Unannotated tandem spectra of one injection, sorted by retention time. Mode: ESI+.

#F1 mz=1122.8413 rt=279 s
Mz 115.0844 Int 14, Mz 169.0999 Int 16, Mz 183.1496 Int 53, Mz 198.1250 Int 22, Mz 211.1449 Int 25, Mz 217.1340 Int 29, Mz 226.1195 Int 100, Mz 233.1284 Int 17, Mz 245.1253 Int 23, Mz 268.1650 Int 28, Mz 276.1322 Int 15, Mz 318.1424 Int 18, Mz 324.2225 Int 16, Mz 339.1985 Int 15, Mz 339.2362 Int 14, Mz 340.1596 Int 30, Mz 344.1967 Int 15, Mz 367.2377 Int 18, Mz 368.2393 Int 19, Mz 410.2404 Int 30, Mz 437.2159 Int 29, Mz 453.2433 Int 29, Mz 473.2383 Int 31, Mz 566.3313 Int 27, Mz 578.3054 Int 19, Mz 636.3082 Int 22, Mz 671.3968 Int 18, Mz 683.3773 Int 19, Mz 684.3832 Int 18, Mz 776.4683 Int 18, Mz 925.4823 Int 16, Mz 953.9731 Int 19, Mz 975.5603 Int 16, Mz 1037.5500 Int 18, Mz 1038.0482 Int 21, Mz 1088.5104 Int 20

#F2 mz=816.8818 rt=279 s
Mz 115.0879 Int 19, Mz 136.0775 Int 19, Mz 169.0955 Int 19, Mz 169.1367 Int 15, Mz 183.1488 Int 44, Mz 198.1248 Int 16, Mz 199.1086 Int 24, Mz 209.0934 Int 19, Mz 211.1445 Int 63, Mz 213.1575 Int 14, Mz 217.1344 Int 26, Mz 226.1189 Int 100, Mz 226.1519 Int 16, Mz 227.0995 Int 34, Mz 229.1145 Int 15, Mz 233.1251 Int 39, Mz 240.1349 Int 24, Mz 245.1303 Int 25, Mz 261.1248 Int 20, Mz 268.1665 Int 36, Mz 282.1786 Int 17, Mz 318.1438 Int 32, Mz 324.2247 Int 16, Mz 339.2023 Int 20, Mz 340.1781 Int 37, Mz 344.1953 Int 19, Mz 367.2357 Int 37, Mz 410.2401 Int 29, Mz 411.2234 Int 18, Mz 453.2421 Int 36, Mz 460.2180 Int 15, Mz 465.2181 Int 16, Mz 473.2383 Int 29, Mz 515.7697 Int 14, Mz 578.3149 Int 26, Mz 692.3727 Int 21

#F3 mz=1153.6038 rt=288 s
Mz 120.0805 Int 21, Mz 169.0987 Int 38, Mz 183.1498 Int 49, Mz 211.1444 Int 76, Mz 217.1308 Int 39, Mz 226.1177 Int 100, Mz 233.1306 Int 24, Mz 244.1638 Int 37, Mz 245.1288 Int 54, Mz 261.1269 Int 43, Mz 268.1684 Int 49, Mz 282.1789 Int 28, Mz 318.1446 Int 41, Mz 324.2309 Int 29, Mz 340.1607 Int 49, Mz 344.1947 Int 27, Mz 367.2348 Int 46, Mz 410.2393 Int 74, Mz 425.2467 Int 24, Mz 436.2565 Int 24, Mz 437.2223 Int 24, Mz 453.2416 Int 39, Mz 465.2112 Int 27, Mz 473.2411 Int 53, Mz 474.2410 Int 23, Mz 480.3138 Int 32, Mz 566.3331 Int 43, Mz 578.2923 Int 35, Mz 578.3239 Int 23, Mz 584.3095 Int 33, Mz 584.8142 Int 44, Mz 675.3425 Int 22, Mz 677.3956 Int 30, Mz 776.4653 Int 29, Mz 889.5491 Int 31, Mz 942.4973 Int 33

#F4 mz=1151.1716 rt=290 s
Mz 169.0961 Int 38, Mz 183.1492 Int 90, Mz 211.1436 Int 75, Mz 217.1344 Int 49, Mz 226.1206 Int 100, Mz 244.1645 Int 32, Mz 245.1281 Int 64, Mz 261.1237 Int 30, Mz 268.1655 Int 51, Mz 282.1836 Int 41, Mz 318.1462 Int 40, Mz 324.2276 Int 36, Mz 340.1644 Int 55, Mz 344.1963 Int 44, Mz 367.2349 Int 29, Mz 410.2431 Int 80, Mz 436.2538 Int 35, Mz 437.2184 Int 40, Mz 453.2466 Int 44, Mz 465.2157 Int 39, Mz 473.2392 Int 70, Mz 480.3217 Int 29, Mz 549.3400 Int 28, Mz 550.2983 Int 30, Mz 566.3303 Int 49, Mz 578.2964 Int 40, Mz 584.3116 Int 64, Mz 584.8134 Int 45, Mz 585.3098 Int 28, Mz 677.3876 Int 30, Mz 682.3716 Int 43, Mz 776.4625 Int 35, Mz 889.5523 Int 53, Mz 942.4988 Int 32, Mz 1127.1373 Int 32, Mz 1127.6384 Int 27

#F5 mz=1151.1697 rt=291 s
Mz 169.0966 Int 21, Mz 183.1490 Int 56, Mz 198.1228 Int 16, Mz 211.1429 Int 73, Mz 217.1340 Int 37, Mz 226.1179 Int 100, Mz 227.1099 Int 23, Mz 244.1644 Int 46, Mz 245.1275 Int 27, Mz 261.1220 Int 22, Mz 268.1671 Int 55, Mz 318.1479 Int 16, Mz 324.2323 Int 19, Mz 340.1628 Int 65, Mz 344.1980 Int 34, Mz 367.2284 Int 18, Mz 410.2393 Int 58, Mz 437.2208 Int 28, Mz 453.2462 Int 32, Mz 473.2386 Int 53, Mz 566.3294 Int 34, Mz 578.2979 Int 30, Mz 579.3041 Int 17, Mz 584.3135 Int 40, Mz 584.8088 Int 22, Mz 585.2999 Int 18, Mz 677.4001 Int 23, Mz 682.3704 Int 19, Mz 776.4641 Int 18, Mz 788.4286 Int 23, Mz 889.5626 Int 17, Mz 942.5002 Int 27, Mz 1030.5302 Int 18, Mz 1088.5073 Int 17, Mz 1127.6412 Int 20, Mz 1143.6169 Int 17

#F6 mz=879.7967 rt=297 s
Mz 110.0719 Int 13, Mz 129.1030 Int 16, Mz 136.0716 Int 10, Mz 169.1310 Int 11, Mz 183.1479 Int 29, Mz 198.1232 Int 23, Mz 204.0855 Int 14, Mz 211.1428 Int 39, Mz 217.1331 Int 14, Mz 226.1190 Int 100, Mz 227.1183 Int 20, Mz 228.1357 Int 11, Mz 245.1298 Int 10, Mz 257.1228 Int 11, Mz 295.1770 Int 11, Mz 323.1732 Int 31, Mz 325.1881 Int 10, Mz 327.1689 Int 9, Mz 354.1774 Int 22, Mz 379.1735 Int 9, Mz 379.2096 Int 11, Mz 398.2061 Int 10, Mz 408.2204 Int 10, Mz 410.2403 Int 9, Mz 436.2547 Int 21, Mz 440.2517 Int 9, Mz 453.2436 Int 9, Mz 487.2642 Int 10, Mz 507.2229 Int 18, Mz 509.3081 Int 10, Mz 511.2997 Int 9, Mz 552.3139 Int 9, Mz 604.3267 Int 10, Mz 624.3691 Int 16, Mz 721.4206 Int 9, Mz 862.4835 Int 9

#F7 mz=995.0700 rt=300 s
Mz 110.0721 Int 10, Mz 115.0853 Int 10, Mz 169.1323 Int 15, Mz 183.1486 Int 47, Mz 197.1288 Int 11, Mz 198.1220 Int 14, Mz 211.1436 Int 44, Mz 217.1349 Int 10, Mz 226.1182 Int 100, Mz 226.1551 Int 10, Mz 227.1195 Int 11, Mz 233.1276 Int 8, Mz 245.1282 Int 18, Mz 268.1647 Int 13, Mz 282.1795 Int 11, Mz 309.1556 Int 9, Mz 323.1721 Int 23, Mz 324.2268 Int 10, Mz 327.1642 Int 11, Mz 339.2029 Int 13, Mz 340.1635 Int 10, Mz 340.1859 Int 9, Mz 354.1784 Int 19, Mz 410.2400 Int 15, Mz 436.2519 Int 25, Mz 452.2823 Int 8, Mz 453.2460 Int 13, Mz 507.2220 Int 12, Mz 511.2854 Int 13, Mz 578.2976 Int 8, Mz 598.3008 Int 14, Mz 624.3716 Int 12, Mz 640.3730 Int 11, Mz 697.3684 Int 9, Mz 716.3564 Int 8, Mz 862.4743 Int 8

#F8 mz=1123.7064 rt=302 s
Mz 101.0723 Int 21, Mz 183.1468 Int 52, Mz 197.1287 Int 16, Mz 198.1231 Int 32, Mz 200.1392 Int 15, Mz 205.1189 Int 14, Mz 211.1431 Int 64, Mz 217.1341 Int 20, Mz 226.1184 Int 100, Mz 226.1511 Int 21, Mz 309.1555 Int 23, Mz 323.1698 Int 28, Mz 325.1942 Int 17, Mz 325.2156 Int 15, Mz 327.1650 Int 25, Mz 339.2039 Int 16, Mz 354.1783 Int 34, Mz 367.2327 Int 14, Mz 388.1646 Int 21, Mz 410.2419 Int 32, Mz 426.2377 Int 16, Mz 436.2528 Int 36, Mz 437.2675 Int 14, Mz 470.2404 Int 22, Mz 508.2431 Int 13, Mz 552.3119 Int 14, Mz 566.3235 Int 14, Mz 598.3066 Int 20, Mz 604.3271 Int 17, Mz 606.3577 Int 16, Mz 624.3701 Int 24, Mz 697.3688 Int 14, Mz 776.4623 Int 14, Mz 862.4717 Int 13, Mz 946.5301 Int 15, Mz 1059.6141 Int 16

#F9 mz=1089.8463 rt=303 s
Mz 110.0693 Int 10, Mz 115.0860 Int 16, Mz 183.1491 Int 50, Mz 198.1230 Int 35, Mz 211.1425 Int 49, Mz 212.1459 Int 10, Mz 217.1354 Int 12, Mz 226.1198 Int 100, Mz 227.1192 Int 22, Mz 233.1303 Int 11, Mz 268.1685 Int 18, Mz 282.1798 Int 16, Mz 323.1700 Int 30, Mz 324.2271 Int 11, Mz 340.1665 Int 14, Mz 342.1847 Int 12, Mz 354.1747 Int 17, Mz 367.2331 Int 21, Mz 396.2210 Int 10, Mz 410.2397 Int 17, Mz 425.2415 Int 10, Mz 436.2528 Int 31, Mz 437.2577 Int 10, Mz 452.2875 Int 10, Mz 453.2469 Int 17, Mz 470.2431 Int 14, Mz 473.2393 Int 12, Mz 511.2837 Int 14, Mz 566.3309 Int 15, Mz 598.3004 Int 17, Mz 624.3705 Int 10, Mz 677.3921 Int 14, Mz 712.3962 Int 9, Mz 889.5402 Int 10, Mz 917.4468 Int 9, Mz 1059.6243 Int 11

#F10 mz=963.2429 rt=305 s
Mz 115.0888 Int 11, Mz 120.0809 Int 18, Mz 136.0743 Int 18, Mz 169.0936 Int 10, Mz 169.1326 Int 17, Mz 183.1486 Int 40, Mz 197.1319 Int 10, Mz 198.1264 Int 15, Mz 211.1427 Int 46, Mz 217.1356 Int 17, Mz 226.1186 Int 100, Mz 226.1536 Int 11, Mz 227.1042 Int 14, Mz 228.1319 Int 11, Mz 233.1291 Int 16, Mz 245.1293 Int 16, Mz 252.1081 Int 11, Mz 268.1659 Int 13, Mz 282.1822 Int 17, Mz 318.1490 Int 14, Mz 323.1712 Int 22, Mz 324.2292 Int 13, Mz 339.2018 Int 10, Mz 340.1660 Int 17, Mz 340.1973 Int 16, Mz 354.1769 Int 20, Mz 367.2326 Int 15, Mz 410.2376 Int 19, Mz 436.2569 Int 18, Mz 437.2189 Int 12, Mz 453.2470 Int 12, Mz 470.2405 Int 11, Mz 473.2400 Int 16, Mz 552.3096 Int 10, Mz 578.3026 Int 17, Mz 624.3706 Int 13

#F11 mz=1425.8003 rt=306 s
Mz 183.1479 Int 42, Mz 198.1229 Int 25, Mz 211.1436 Int 34, Mz 226.1172 Int 100, Mz 257.1218 Int 21, Mz 309.1568 Int 21, Mz 323.1678 Int 28, Mz 327.1684 Int 29, Mz 388.1656 Int 16, Mz 408.2593 Int 29, Mz 436.2543 Int 82, Mz 437.2582 Int 32, Mz 440.2511 Int 20, Mz 470.2408 Int 28, Mz 487.2701 Int 16, Mz 493.2731 Int 15, Mz 511.2859 Int 40, Mz 512.2983 Int 16, Mz 533.3139 Int 17, Mz 598.2981 Int 39, Mz 624.3689 Int 51, Mz 640.3814 Int 21, Mz 640.8895 Int 22, Mz 697.3641 Int 21, Mz 862.4749 Int 17, Mz 893.4766 Int 21, Mz 893.9865 Int 27, Mz 946.5380 Int 19, Mz 1059.6224 Int 21, Mz 1133.6365 Int 17, Mz 1144.6522 Int 15, Mz 1189.9248 Int 16, Mz 1190.1674 Int 24, Mz 1190.4275 Int 20, Mz 1354.4351 Int 16, Mz 1354.7782 Int 15

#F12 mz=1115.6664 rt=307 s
Mz 115.0855 Int 19, Mz 169.1325 Int 21, Mz 183.1502 Int 52, Mz 198.1283 Int 36, Mz 211.1445 Int 71, Mz 226.1182 Int 100, Mz 226.1521 Int 21, Mz 227.1229 Int 20, Mz 233.1267 Int 17, Mz 240.0938 Int 20, Mz 243.1437 Int 18, Mz 245.1277 Int 18, Mz 261.1206 Int 20, Mz 309.1568 Int 26, Mz 323.1715 Int 51, Mz 339.2026 Int 21, Mz 340.1656 Int 28, Mz 344.1967 Int 17, Mz 354.1778 Int 21, Mz 367.2342 Int 16, Mz 408.2586 Int 21, Mz 410.2465 Int 25, Mz 436.2584 Int 44, Mz 453.2436 Int 17, Mz 487.2701 Int 20, Mz 511.2870 Int 32, Mz 549.2957 Int 16, Mz 583.3176 Int 16, Mz 598.2988 Int 24, Mz 624.3698 Int 20, Mz 677.4060 Int 19, Mz 697.3649 Int 16, Mz 784.9362 Int 18, Mz 862.4846 Int 16, Mz 890.4194 Int 17, Mz 979.8737 Int 17

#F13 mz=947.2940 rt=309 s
Mz 101.0694 Int 13, Mz 110.0725 Int 15, Mz 115.0861 Int 18, Mz 120.0798 Int 21, Mz 129.1016 Int 14, Mz 169.1332 Int 23, Mz 183.1489 Int 68, Mz 198.1221 Int 37, Mz 205.1197 Int 14, Mz 209.0907 Int 12, Mz 211.1448 Int 56, Mz 212.1416 Int 16, Mz 217.1343 Int 20, Mz 226.1183 Int 100, Mz 226.1546 Int 15, Mz 227.1042 Int 14, Mz 233.1318 Int 14, Mz 245.1278 Int 12, Mz 257.1244 Int 13, Mz 261.1213 Int 22, Mz 268.1633 Int 16, Mz 323.1724 Int 27, Mz 324.2223 Int 14, Mz 340.1796 Int 18, Mz 341.1712 Int 13, Mz 354.1747 Int 27, Mz 411.2397 Int 13, Mz 436.2523 Int 31, Mz 437.2114 Int 14, Mz 448.2233 Int 13, Mz 453.2457 Int 19, Mz 473.2398 Int 16, Mz 511.2874 Int 14, Mz 578.3067 Int 14, Mz 598.3018 Int 16, Mz 816.8837 Int 13

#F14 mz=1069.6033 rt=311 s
Mz 86.0970 Int 13, Mz 101.0725 Int 13, Mz 129.1011 Int 15, Mz 169.1331 Int 16, Mz 183.1488 Int 48, Mz 198.1257 Int 20, Mz 211.1451 Int 48, Mz 212.1457 Int 12, Mz 226.1179 Int 100, Mz 226.1507 Int 15, Mz 227.1228 Int 15, Mz 230.1146 Int 12, Mz 280.1653 Int 13, Mz 282.1799 Int 12, Mz 309.1550 Int 11, Mz 323.1706 Int 35, Mz 324.2262 Int 14, Mz 339.2021 Int 20, Mz 436.2570 Int 44, Mz 453.2411 Int 14, Mz 470.2416 Int 19, Mz 507.2195 Int 20, Mz 511.2839 Int 23, Mz 533.3140 Int 11, Mz 552.3113 Int 15, Mz 583.8427 Int 14, Mz 598.3062 Int 20, Mz 624.3740 Int 26, Mz 625.3790 Int 13, Mz 640.3779 Int 28, Mz 640.8784 Int 22, Mz 753.4429 Int 12, Mz 862.4788 Int 16, Mz 902.9993 Int 13, Mz 903.2384 Int 12, Mz 1059.6229 Int 12

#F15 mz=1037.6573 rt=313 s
Mz 115.0871 Int 14, Mz 136.0780 Int 16, Mz 169.1498 Int 10, Mz 183.1478 Int 37, Mz 198.1250 Int 22, Mz 199.1057 Int 10, Mz 211.1435 Int 46, Mz 217.1294 Int 11, Mz 226.1186 Int 100, Mz 226.1541 Int 11, Mz 227.1032 Int 15, Mz 228.1299 Int 12, Mz 242.1481 Int 10, Mz 245.1280 Int 14, Mz 268.1641 Int 12, Mz 294.1707 Int 9, Mz 295.1732 Int 9, Mz 323.1741 Int 15, Mz 327.1621 Int 13, Mz 339.2030 Int 12, Mz 359.2083 Int 10, Mz 367.2351 Int 8, Mz 408.2221 Int 10, Mz 408.2672 Int 9, Mz 410.2378 Int 14, Mz 422.2373 Int 9, Mz 436.2611 Int 13, Mz 452.2806 Int 9, Mz 453.2459 Int 12, Mz 454.2445 Int 8, Mz 487.2845 Int 11, Mz 507.2238 Int 12, Mz 511.2928 Int 9, Mz 598.3008 Int 17, Mz 624.3751 Int 13, Mz 889.5356 Int 9

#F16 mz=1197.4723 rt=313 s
Mz 115.0871 Int 18, Mz 183.1498 Int 37, Mz 185.0940 Int 19, Mz 198.1237 Int 24, Mz 211.1431 Int 46, Mz 226.1188 Int 100, Mz 226.1511 Int 15, Mz 260.1035 Int 16, Mz 268.1283 Int 71, Mz 282.1827 Int 14, Mz 286.1384 Int 42, Mz 309.1542 Int 26, Mz 323.1728 Int 27, Mz 327.1649 Int 32, Mz 354.1759 Int 21, Mz 371.2269 Int 31, Mz 381.2135 Int 45, Mz 382.2115 Int 15, Mz 399.2224 Int 45, Mz 426.2353 Int 17, Mz 436.2549 Int 42, Mz 470.2462 Int 17, Mz 507.2239 Int 15, Mz 511.2869 Int 28, Mz 552.3118 Int 15, Mz 572.3270 Int 15, Mz 598.3088 Int 29, Mz 624.3766 Int 20, Mz 697.3703 Int 20, Mz 862.4819 Int 16, Mz 946.5341 Int 14, Mz 980.5461 Int 16, Mz 1059.6089 Int 38, Mz 1060.6113 Int 17, Mz 1143.6501 Int 28, Mz 1144.6422 Int 19

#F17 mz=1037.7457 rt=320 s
Mz 115.0910 Int 16, Mz 173.1277 Int 14, Mz 183.1485 Int 37, Mz 185.1665 Int 11, Mz 198.1225 Int 27, Mz 209.0937 Int 17, Mz 211.1424 Int 50, Mz 212.1454 Int 13, Mz 217.1331 Int 16, Mz 226.1171 Int 100, Mz 226.1507 Int 19, Mz 227.1138 Int 15, Mz 243.1528 Int 12, Mz 245.1248 Int 15, Mz 309.1553 Int 18, Mz 313.1912 Int 11, Mz 315.1468 Int 15, Mz 323.1759 Int 14, Mz 324.1805 Int 13, Mz 339.1997 Int 11, Mz 367.2411 Int 25, Mz 415.2513 Int 22, Mz 436.2505 Int 15, Mz 438.3187 Int 13, Mz 448.2229 Int 13, Mz 470.2342 Int 15, Mz 473.2396 Int 14, Mz 493.2688 Int 16, Mz 515.7711 Int 16, Mz 550.3426 Int 14, Mz 578.3113 Int 13, Mz 663.4216 Int 13, Mz 677.3989 Int 13, Mz 712.3797 Int 15, Mz 780.3859 Int 11, Mz 849.4858 Int 13

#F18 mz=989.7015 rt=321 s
Mz 115.0862 Int 14, Mz 119.0825 Int 10, Mz 129.1016 Int 13, Mz 183.1481 Int 47, Mz 198.1232 Int 18, Mz 211.1443 Int 33, Mz 217.1363 Int 20, Mz 226.1187 Int 100, Mz 226.1496 Int 13, Mz 242.1530 Int 9, Mz 268.1289 Int 10, Mz 282.1761 Int 11, Mz 286.1382 Int 9, Mz 294.1794 Int 11, Mz 322.1743 Int 9, Mz 323.1692 Int 16, Mz 325.1887 Int 9, Mz 325.2248 Int 9, Mz 339.2002 Int 18, Mz 354.1749 Int 12, Mz 410.2373 Int 9, Mz 421.2825 Int 10, Mz 429.2448 Int 11, Mz 436.2539 Int 23, Mz 437.2679 Int 9, Mz 453.2515 Int 17, Mz 464.2238 Int 9, Mz 509.3143 Int 13, Mz 511.2904 Int 13, Mz 624.3701 Int 19, Mz 626.3785 Int 10, Mz 640.3791 Int 23, Mz 729.3992 Int 10, Mz 777.0990 Int 9, Mz 862.4710 Int 12, Mz 872.9279 Int 13

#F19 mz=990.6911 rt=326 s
Mz 101.0750 Int 20, Mz 110.0732 Int 18, Mz 115.0865 Int 20, Mz 169.1326 Int 13, Mz 171.1113 Int 14, Mz 181.0958 Int 17, Mz 183.1486 Int 37, Mz 185.0910 Int 15, Mz 198.1223 Int 20, Mz 211.1444 Int 32, Mz 226.1194 Int 100, Mz 226.1553 Int 28, Mz 252.1126 Int 18, Mz 257.1245 Int 20, Mz 260.1107 Int 16, Mz 323.1733 Int 36, Mz 324.2348 Int 14, Mz 325.1816 Int 14, Mz 327.1622 Int 16, Mz 354.1842 Int 17, Mz 365.2053 Int 16, Mz 436.2576 Int 34, Mz 453.2405 Int 14, Mz 456.7777 Int 14, Mz 464.2263 Int 14, Mz 511.2869 Int 19, Mz 550.3379 Int 14, Mz 624.3790 Int 26, Mz 640.3799 Int 15, Mz 641.3949 Int 13, Mz 654.3573 Int 13, Mz 691.3514 Int 13, Mz 725.4407 Int 16, Mz 762.4464 Int 14, Mz 862.4786 Int 15, Mz 881.5376 Int 14

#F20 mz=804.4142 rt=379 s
Mz 102.0522 Int 5, Mz 106.0699 Int 6, Mz 122.0592 Int 7, Mz 136.0751 Int 7, Mz 140.0712 Int 18, Mz 140.0955 Int 7, Mz 151.9797 Int 6, Mz 152.0692 Int 18, Mz 153.0755 Int 5, Mz 185.0756 Int 5, Mz 220.0338 Int 10, Mz 277.0937 Int 5, Mz 293.1747 Int 6, Mz 294.0770 Int 12, Mz 337.2765 Int 7, Mz 339.2895 Int 100, Mz 339.3415 Int 6, Mz 340.2935 Int 24, Mz 368.1515 Int 7, Mz 445.2811 Int 6, Mz 500.6755 Int 6, Mz 503.1799 Int 5, Mz 525.0191 Int 5, Mz 540.3030 Int 19, Mz 541.3124 Int 5, Mz 558.1697 Int 5, Mz 558.3204 Int 55, Mz 559.3195 Int 16, Mz 574.3182 Int 5, Mz 588.3292 Int 14, Mz 589.3361 Int 6, Mz 589.4332 Int 6, Mz 606.3354 Int 6, Mz 626.2538 Int 6, Mz 630.3873 Int 5, Mz 768.4096 Int 5

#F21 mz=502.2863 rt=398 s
Mz 97.0701 Int 5, Mz 120.9649 Int 7, Mz 134.9200 Int 5, Mz 139.1144 Int 7, Mz 147.1159 Int 5, Mz 149.1361 Int 6, Mz 195.0057 Int 10, Mz 198.0438 Int 7, Mz 220.9345 Int 5, Mz 243.0918 Int 5, Mz 247.2374 Int 5, Mz 276.0420 Int 6, Mz 278.9839 Int 6, Mz 304.9818 Int 5, Mz 327.0008 Int 5, Mz 335.7956 Int 5, Mz 336.8769 Int 7, Mz 339.2846 Int 28, Mz 342.9276 Int 5, Mz 346.1177 Int 7, Mz 359.1126 Int 6, Mz 359.9668 Int 6, Mz 379.2778 Int 12, Mz 381.1316 Int 6, Mz 405.3858 Int 6, Mz 418.5020 Int 5, Mz 418.9798 Int 5, Mz 427.0095 Int 8, Mz 439.2170 Int 5, Mz 441.2381 Int 11, Mz 442.2411 Int 8, Mz 455.1292 Int 5, Mz 459.2456 Int 100, Mz 460.2484 Int 37, Mz 473.1183 Int 5

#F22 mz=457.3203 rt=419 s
Mz 239.1330 Int 8, Mz 257.1424 Int 16, Mz 258.1445 Int 7, Mz 275.1527 Int 100, Mz 276.1565 Int 11, Mz 293.1620 Int 28, Mz 293.2093 Int 2, Mz 294.1664 Int 3, Mz 311.1793 Int 2, Mz 316.1827 Int 5

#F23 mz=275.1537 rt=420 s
Mz 84.9609 Int 5, Mz 88.0726 Int 4, Mz 88.9521 Int 6, Mz 95.0543 Int 5, Mz 96.0911 Int 5, Mz 119.0885 Int 6, Mz 121.0872 Int 4, Mz 128.9867 Int 4, Mz 149.0071 Int 5, Mz 155.0119 Int 5, Mz 163.0729 Int 5, Mz 165.0060 Int 4, Mz 193.0739 Int 5, Mz 204.8006 Int 4, Mz 205.0798 Int 5, Mz 207.9177 Int 4, Mz 212.9167 Int 5, Mz 215.1391 Int 5, Mz 230.2595 Int 4, Mz 239.1372 Int 31, Mz 254.0511 Int 6, Mz 257.1445 Int 38, Mz 258.1461 Int 9, Mz 273.1584 Int 5, Mz 275.1513 Int 100

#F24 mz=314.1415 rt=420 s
Mz 105.0325 Int 15, Mz 123.0109 Int 7, Mz 135.0009 Int 6, Mz 148.9655 Int 8, Mz 149.0582 Int 27, Mz 160.9938 Int 7, Mz 163.0268 Int 7, Mz 180.0638 Int 8, Mz 198.1081 Int 6, Mz 222.1382 Int 7, Mz 222.9347 Int 5, Mz 225.0966 Int 10, Mz 228.8432 Int 7, Mz 236.1132 Int 7, Mz 239.1393 Int 9, Mz 240.1397 Int 8, Mz 257.1413 Int 19, Mz 266.1063 Int 7, Mz 269.0921 Int 6, Mz 271.0957 Int 12, Mz 275.1549 Int 100, Mz 276.1566 Int 15, Mz 289.7121 Int 9, Mz 293.1591 Int 25, Mz 295.2999 Int 6, Mz 309.1506 Int 6

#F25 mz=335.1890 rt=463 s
Mz 112.9694 Int 8, Mz 121.0646 Int 9, Mz 128.9843 Int 10, Mz 134.9426 Int 8, Mz 140.9833 Int 23, Mz 142.9992 Int 9, Mz 151.0071 Int 10, Mz 152.9969 Int 6, Mz 153.9984 Int 8, Mz 154.9982 Int 8, Mz 156.9803 Int 8, Mz 157.0131 Int 11, Mz 160.0158 Int 7, Mz 165.0226 Int 12, Mz 166.9988 Int 15, Mz 170.9792 Int 11, Mz 171.0025 Int 8, Mz 174.9937 Int 8, Mz 178.9839 Int 6, Mz 180.0493 Int 7, Mz 180.9811 Int 6, Mz 182.9908 Int 9, Mz 183.0116 Int 6, Mz 185.0231 Int 6, Mz 189.0075 Int 25, Mz 197.0230 Int 8, Mz 209.0160 Int 9, Mz 214.0430 Int 7, Mz 225.0016 Int 6, Mz 227.0913 Int 7, Mz 281.1041 Int 11, Mz 317.1757 Int 76, Mz 318.1832 Int 11, Mz 333.1483 Int 9, Mz 333.1776 Int 12, Mz 335.1888 Int 100

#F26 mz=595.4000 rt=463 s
Mz 231.0497 Int 4, Mz 282.2835 Int 4, Mz 283.1434 Int 3, Mz 301.1471 Int 6, Mz 303.1997 Int 4, Mz 313.2807 Int 3, Mz 315.1907 Int 5, Mz 317.1787 Int 93, Mz 317.3816 Int 4, Mz 318.1850 Int 25, Mz 319.1594 Int 5, Mz 319.1898 Int 6, Mz 320.1751 Int 3, Mz 335.1896 Int 100, Mz 335.2428 Int 7, Mz 336.1931 Int 27, Mz 337.1888 Int 7, Mz 338.2919 Int 3, Mz 339.1642 Int 3, Mz 342.3242 Int 3, Mz 354.1891 Int 3, Mz 355.2429 Int 3, Mz 358.2086 Int 7, Mz 373.0165 Int 3, Mz 375.2855 Int 3, Mz 391.2936 Int 4, Mz 393.2318 Int 3, Mz 449.1925 Int 4, Mz 496.2072 Int 3, Mz 499.1971 Int 3

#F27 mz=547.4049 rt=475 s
Mz 167.0258 Int 5, Mz 184.9479 Int 4, Mz 205.2024 Int 6, Mz 214.0685 Int 6, Mz 267.9698 Int 5, Mz 268.8604 Int 4, Mz 293.1797 Int 22, Mz 294.1940 Int 7, Mz 309.7284 Int 4, Mz 311.1902 Int 82, Mz 312.1918 Int 16, Mz 315.2056 Int 4, Mz 329.2003 Int 100, Mz 330.2049 Int 16, Mz 331.2260 Int 4, Mz 345.8736 Int 5, Mz 410.9536 Int 4, Mz 466.1541 Int 5, Mz 475.3588 Int 5, Mz 502.0720 Int 4, Mz 506.3808 Int 5, Mz 528.4816 Int 5

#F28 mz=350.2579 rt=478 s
Mz 85.1028 Int 5, Mz 109.0995 Int 5, Mz 112.0287 Int 8, Mz 131.0007 Int 14, Mz 132.0053 Int 5, Mz 134.9980 Int 7, Mz 137.1318 Int 13, Mz 149.0586 Int 9, Mz 166.9842 Int 5, Mz 167.0251 Int 14, Mz 176.0014 Int 5, Mz 179.0186 Int 4, Mz 179.1755 Int 6, Mz 187.0269 Int 9, Mz 195.0656 Int 5, Mz 198.0120 Int 5, Mz 221.2196 Int 5, Mz 223.0491 Int 24, Mz 224.0553 Int 6, Mz 229.0399 Int 4, Mz 239.2505 Int 6, Mz 251.1531 Int 5, Mz 265.0308 Int 5, Mz 295.1909 Int 17, Mz 296.3588 Int 7, Mz 311.1356 Int 5, Mz 313.2046 Int 9, Mz 313.2772 Int 7, Mz 314.2085 Int 4, Mz 315.2214 Int 7, Mz 331.2131 Int 100, Mz 332.2190 Int 6

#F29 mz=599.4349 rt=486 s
Mz 319.1935 Int 22, Mz 320.1977 Int 6, Mz 321.2216 Int 3, Mz 337.2051 Int 100, Mz 338.2091 Int 17, Mz 355.2155 Int 21, Mz 356.2165 Int 4

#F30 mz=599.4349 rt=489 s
Mz 97.1049 Int 4, Mz 113.0731 Int 2, Mz 170.0066 Int 2, Mz 319.1956 Int 17, Mz 320.2008 Int 6, Mz 321.2203 Int 3, Mz 337.2057 Int 100, Mz 338.2093 Int 19, Mz 339.2100 Int 7, Mz 341.3100 Int 2, Mz 355.2178 Int 24, Mz 356.2185 Int 8, Mz 357.2261 Int 2, Mz 378.2179 Int 2, Mz 419.2009 Int 2, Mz 473.1775 Int 2

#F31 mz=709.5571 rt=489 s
Mz 121.1061 Int 6, Mz 160.0506 Int 4, Mz 182.9977 Int 4, Mz 184.0740 Int 11, Mz 184.9850 Int 4, Mz 186.0757 Int 7, Mz 191.1066 Int 4, Mz 203.0239 Int 5, Mz 204.9724 Int 4, Mz 213.0186 Int 4, Mz 217.0782 Int 3, Mz 225.0462 Int 5, Mz 229.1756 Int 4, Mz 259.7902 Int 5, Mz 263.2379 Int 5, Mz 264.2618 Int 4, Mz 292.1091 Int 4, Mz 337.1669 Int 17, Mz 337.2012 Int 6, Mz 339.1583 Int 4, Mz 339.1835 Int 4, Mz 353.1064 Int 5, Mz 353.2676 Int 46, Mz 354.2756 Int 15, Mz 357.2025 Int 4, Mz 377.0270 Int 6, Mz 379.2834 Int 100, Mz 380.2821 Int 26, Mz 381.2873 Int 8, Mz 418.3444 Int 4, Mz 427.3230 Int 4, Mz 431.0697 Int 4, Mz 437.3425 Int 4, Mz 606.4659 Int 4, Mz 689.1649 Int 4, Mz 706.4390 Int 4

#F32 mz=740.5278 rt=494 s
Mz 95.0818 Int 6, Mz 97.1019 Int 5, Mz 131.0876 Int 6, Mz 147.1158 Int 5, Mz 151.0718 Int 5, Mz 175.0073 Int 7, Mz 175.1473 Int 6, Mz 176.9763 Int 5, Mz 179.0667 Int 5, Mz 203.8972 Int 5, Mz 211.0447 Int 5, Mz 235.0007 Int 7, Mz 259.0568 Int 5, Mz 263.2365 Int 8, Mz 264.2433 Int 7, Mz 265.2572 Int 8, Mz 275.1460 Int 5, Mz 293.1541 Int 5, Mz 293.9831 Int 5, Mz 317.2477 Int 4, Mz 318.0399 Int 5, Mz 339.2837 Int 6, Mz 343.2199 Int 5, Mz 357.2403 Int 6, Mz 366.1786 Int 5, Mz 396.9636 Int 5, Mz 402.0630 Int 6, Mz 425.7699 Int 5, Mz 426.3264 Int 5, Mz 470.2949 Int 5, Mz 549.2595 Int 7, Mz 567.2617 Int 5, Mz 599.5038 Int 100, Mz 600.5154 Int 29, Mz 601.5225 Int 20, Mz 717.9839 Int 5

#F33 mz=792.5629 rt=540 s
Mz 95.0878 Int 2, Mz 145.1026 Int 3, Mz 164.0063 Int 5, Mz 184.0738 Int 100, Mz 185.0772 Int 10, Mz 186.0799 Int 9, Mz 265.2572 Int 4, Mz 266.2589 Int 2, Mz 267.2672 Int 3, Mz 341.3033 Int 3, Mz 352.2899 Int 4, Mz 355.3018 Int 2, Mz 603.5283 Int 10, Mz 604.5441 Int 17, Mz 605.5457 Int 27, Mz 606.5430 Int 8, Mz 606.5756 Int 5, Mz 607.5572 Int 4, Mz 648.5061 Int 3, Mz 649.5182 Int 8, Mz 651.5356 Int 20, Mz 651.8185 Int 2, Mz 652.5512 Int 13, Mz 653.5452 Int 5, Mz 789.6472 Int 2, Mz 790.6202 Int 3, Mz 790.6887 Int 2

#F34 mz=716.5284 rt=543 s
Mz 91.0520 Int 3, Mz 95.0878 Int 6, Mz 97.1019 Int 3, Mz 99.1183 Int 3, Mz 123.1166 Int 3, Mz 137.0960 Int 3, Mz 137.1307 Int 5, Mz 149.1360 Int 4, Mz 153.1272 Int 5, Mz 163.1520 Int 4, Mz 175.1542 Int 3, Mz 184.0905 Int 4, Mz 211.0587 Int 4, Mz 217.0479 Int 3, Mz 221.2261 Int 7, Mz 239.2363 Int 7, Mz 254.2560 Int 3, Mz 282.2893 Int 3, Mz 282.3477 Int 3, Mz 306.2743 Int 4, Mz 337.1106 Int 3, Mz 337.1902 Int 3, Mz 337.2775 Int 3, Mz 378.2807 Int 3, Mz 421.3109 Int 4, Mz 430.7352 Int 3, Mz 456.3070 Int 3, Mz 575.5045 Int 100, Mz 576.5070 Int 28, Mz 576.5697 Int 3, Mz 577.5191 Int 37, Mz 578.5263 Int 10, Mz 650.4526 Int 3

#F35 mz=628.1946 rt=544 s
Mz 95.0847 Int 4, Mz 115.0761 Int 6, Mz 149.0421 Int 5, Mz 167.0555 Int 6, Mz 178.0226 Int 5, Mz 223.0636 Int 49, Mz 224.0694 Int 9, Mz 225.0469 Int 31, Mz 227.1311 Int 6, Mz 262.2516 Int 4, Mz 266.9994 Int 6, Mz 270.2078 Int 4, Mz 281.0531 Int 11, Mz 282.0558 Int 10, Mz 283.0539 Int 6, Mz 285.0095 Int 41, Mz 286.0076 Int 7, Mz 297.0808 Int 6, Mz 299.0687 Int 50, Mz 300.0585 Int 16, Mz 301.0628 Int 13, Mz 303.0210 Int 5, Mz 340.9300 Int 5, Mz 341.0241 Int 13, Mz 342.9947 Int 6, Mz 355.0702 Int 100, Mz 356.0697 Int 36, Mz 357.0667 Int 19, Mz 359.0261 Int 36, Mz 360.0404 Int 7, Mz 371.1020 Int 15, Mz 373.0959 Int 11, Mz 374.0952 Int 5, Mz 429.0989 Int 14, Mz 430.0901 Int 6, Mz 492.2706 Int 5

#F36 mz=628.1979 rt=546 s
Mz 167.0613 Int 8, Mz 181.1502 Int 6, Mz 184.8904 Int 7, Mz 197.0401 Int 10, Mz 207.0330 Int 16, Mz 223.0624 Int 43, Mz 225.0452 Int 36, Mz 268.9798 Int 12, Mz 279.1620 Int 7, Mz 281.0506 Int 13, Mz 285.0111 Int 19, Mz 287.0098 Int 6, Mz 297.0865 Int 7, Mz 299.0636 Int 47, Mz 302.0585 Int 7, Mz 306.0244 Int 6, Mz 316.7821 Int 6, Mz 337.0961 Int 7, Mz 341.0293 Int 7, Mz 351.1564 Int 6, Mz 355.0712 Int 100, Mz 356.0820 Int 32, Mz 357.0657 Int 17, Mz 359.0278 Int 19, Mz 360.0331 Int 19, Mz 360.2026 Int 7, Mz 361.0310 Int 9, Mz 371.1032 Int 17, Mz 372.0975 Int 7, Mz 373.0847 Int 10, Mz 374.0898 Int 7, Mz 429.0898 Int 7, Mz 533.3176 Int 6, Mz 619.6516 Int 6, Mz 625.4111 Int 7, Mz 626.2471 Int 8

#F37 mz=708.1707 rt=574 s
Mz 87.0928 Int 3, Mz 124.9977 Int 3, Mz 131.0693 Int 3, Mz 149.0453 Int 2, Mz 184.0730 Int 100, Mz 184.1847 Int 2, Mz 185.0756 Int 9, Mz 186.0774 Int 7, Mz 197.1191 Int 3, Mz 223.0746 Int 2, Mz 225.0352 Int 3, Mz 225.0967 Int 2, Mz 226.0462 Int 4, Mz 247.2118 Int 4, Mz 285.0368 Int 3, Mz 285.2083 Int 3, Mz 286.0148 Int 4, Mz 287.3156 Int 2, Mz 288.0126 Int 2, Mz 300.0902 Int 2, Mz 301.0652 Int 4, Mz 341.0267 Int 3, Mz 355.0659 Int 4, Mz 356.0701 Int 8, Mz 357.0642 Int 6, Mz 358.0685 Int 4, Mz 359.0251 Int 3, Mz 359.0669 Int 3, Mz 361.0333 Int 3, Mz 372.1068 Int 4, Mz 373.0994 Int 2, Mz 432.0935 Int 4, Mz 571.4885 Int 3, Mz 618.9777 Int 3, Mz 684.0062 Int 2, Mz 708.1766 Int 14

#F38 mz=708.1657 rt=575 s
Mz 124.9990 Int 6, Mz 125.1002 Int 5, Mz 168.0619 Int 7, Mz 169.0568 Int 3, Mz 184.0736 Int 100, Mz 185.0769 Int 13, Mz 223.0560 Int 3, Mz 225.0573 Int 5, Mz 233.1842 Int 4, Mz 271.9890 Int 3, Mz 287.0083 Int 4, Mz 291.2322 Int 4, Mz 294.2169 Int 4, Mz 299.0565 Int 4, Mz 299.0821 Int 3, Mz 302.0674 Int 4, Mz 346.0003 Int 3, Mz 356.0678 Int 8, Mz 357.0700 Int 4, Mz 358.0677 Int 6, Mz 361.0251 Int 3, Mz 365.1151 Int 3, Mz 372.1020 Int 6, Mz 373.1102 Int 3, Mz 384.3227 Int 3, Mz 705.5839 Int 4, Mz 706.4674 Int 5, Mz 706.5163 Int 4, Mz 708.1736 Int 23

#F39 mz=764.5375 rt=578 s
Mz 91.0504 Int 5, Mz 95.0847 Int 6, Mz 101.0702 Int 5, Mz 119.0837 Int 4, Mz 120.9657 Int 22, Mz 135.1123 Int 4, Mz 157.1247 Int 7, Mz 163.1493 Int 5, Mz 164.0079 Int 36, Mz 175.1317 Int 6, Mz 184.0734 Int 100, Mz 185.0807 Int 6, Mz 186.0754 Int 6, Mz 205.0449 Int 4, Mz 287.0316 Int 5, Mz 291.2091 Int 4, Mz 378.2671 Int 5, Mz 386.2802 Int 5, Mz 425.3255 Int 5, Mz 464.2066 Int 4, Mz 500.3949 Int 4, Mz 601.5255 Int 14, Mz 602.5262 Int 8, Mz 604.5378 Int 6, Mz 621.4883 Int 4, Mz 622.5017 Int 4, Mz 623.5059 Int 20, Mz 624.5026 Int 5, Mz 624.5250 Int 7, Mz 625.5196 Int 30, Mz 626.5151 Int 7, Mz 627.5391 Int 18, Mz 641.5066 Int 5, Mz 721.4920 Int 11, Mz 723.4914 Int 9, Mz 764.5375 Int 22

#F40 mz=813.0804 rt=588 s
Mz 108.0831 Int 17, Mz 115.0810 Int 13, Mz 115.1104 Int 16, Mz 117.0908 Int 66, Mz 175.1338 Int 58, Mz 181.0959 Int 14, Mz 184.0711 Int 100, Mz 186.0771 Int 13, Mz 208.0002 Int 23, Mz 215.1449 Int 18, Mz 233.1756 Int 38, Mz 291.2146 Int 20, Mz 331.2096 Int 14, Mz 349.2589 Int 12, Mz 387.2368 Int 17, Mz 389.2508 Int 81, Mz 430.2845 Int 13, Mz 445.3371 Int 14, Mz 447.2958 Int 37, Mz 482.3650 Int 21, Mz 505.3350 Int 32, Mz 506.3444 Int 12, Mz 556.4092 Int 12, Mz 561.4225 Int 12, Mz 563.3633 Int 19, Mz 564.3843 Int 12, Mz 603.5403 Int 19, Mz 621.4161 Int 38, Mz 622.4294 Int 24, Mz 645.4503 Int 12, Mz 661.4584 Int 13, Mz 679.4647 Int 41, Mz 771.5027 Int 13, Mz 777.5743 Int 13, Mz 795.5358 Int 25, Mz 796.5311 Int 20

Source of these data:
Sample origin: Homo sapiens
Mass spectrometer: maXis
Study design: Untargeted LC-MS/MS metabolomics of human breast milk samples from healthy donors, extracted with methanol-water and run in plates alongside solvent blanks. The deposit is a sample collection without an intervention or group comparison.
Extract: methanol-water (4:1)
Method: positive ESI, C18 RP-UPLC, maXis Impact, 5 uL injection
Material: breast milk
Clinical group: healthy
